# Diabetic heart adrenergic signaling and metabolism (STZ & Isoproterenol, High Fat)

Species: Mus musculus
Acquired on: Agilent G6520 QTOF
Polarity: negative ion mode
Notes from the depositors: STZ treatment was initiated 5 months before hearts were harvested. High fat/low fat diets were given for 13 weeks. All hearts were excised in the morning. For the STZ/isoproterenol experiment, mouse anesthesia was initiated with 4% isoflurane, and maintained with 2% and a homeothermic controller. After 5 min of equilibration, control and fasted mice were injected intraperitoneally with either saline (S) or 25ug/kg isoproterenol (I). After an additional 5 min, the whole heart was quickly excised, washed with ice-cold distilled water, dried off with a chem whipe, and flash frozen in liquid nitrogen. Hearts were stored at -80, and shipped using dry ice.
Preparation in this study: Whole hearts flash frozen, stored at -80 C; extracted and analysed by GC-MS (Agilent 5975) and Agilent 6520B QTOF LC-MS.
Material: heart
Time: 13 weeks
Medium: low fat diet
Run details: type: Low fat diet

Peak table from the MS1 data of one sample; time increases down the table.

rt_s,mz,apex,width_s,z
210,212.073,1.0e3,7,-
211,924.459,1.9e3,34,-
211,323.152,1.6e3,8,-
211,744.448,1.4e3,9,-
211,258.054,7.4e2,33,-
212,815.506,3.3e3,43,-
212,828.513,2.5e3,26,1
212,110.027,1.8e3,32,-
212,900.537,1.3e3,22,1
212,151.041,1.2e3,7,-
213,861.513,2.3e3,26,-
213,922.456,2.2e3,35,-
213,874.521,1.6e3,25,1
213,120.030,9.9e2,73,-
213,121.023,7.5e2,6,-
214,283.122,2.4e3,13,-
214,176.034,1.3e3,88,-
214,359.100,1.0e3,32,-
214,889.938,7.6e2,11,-
215,157.026,2.6e3,26,-
215,256.218,1.3e3,5,-
215,925.463,9.9e2,34,1
215,465.138,8.9e2,12,-
215,789.493,7.9e2,7,-
215,247.030,7.9e2,21,-
216,923.456,1.1e3,36,-
216,170.070,1.1e3,12,-
216,479.154,1.0e3,47,-
217,729.448,8.6e2,20,-
217,959.605,7.7e2,17,-
218,411.306,1.3e3,16,-
219,527.273,7.6e2,9,-
220,209.072,1.8e3,19,-
220,824.505,1.5e3,25,-
221,309.138,1.9e3,16,-
221,386.290,1.6e3,13,-
221,415.215,1.5e3,19,-
221,146.021,1.1e3,5,-
221,820.539,8.0e2,16,-
222,733.370,1.3e3,20,1
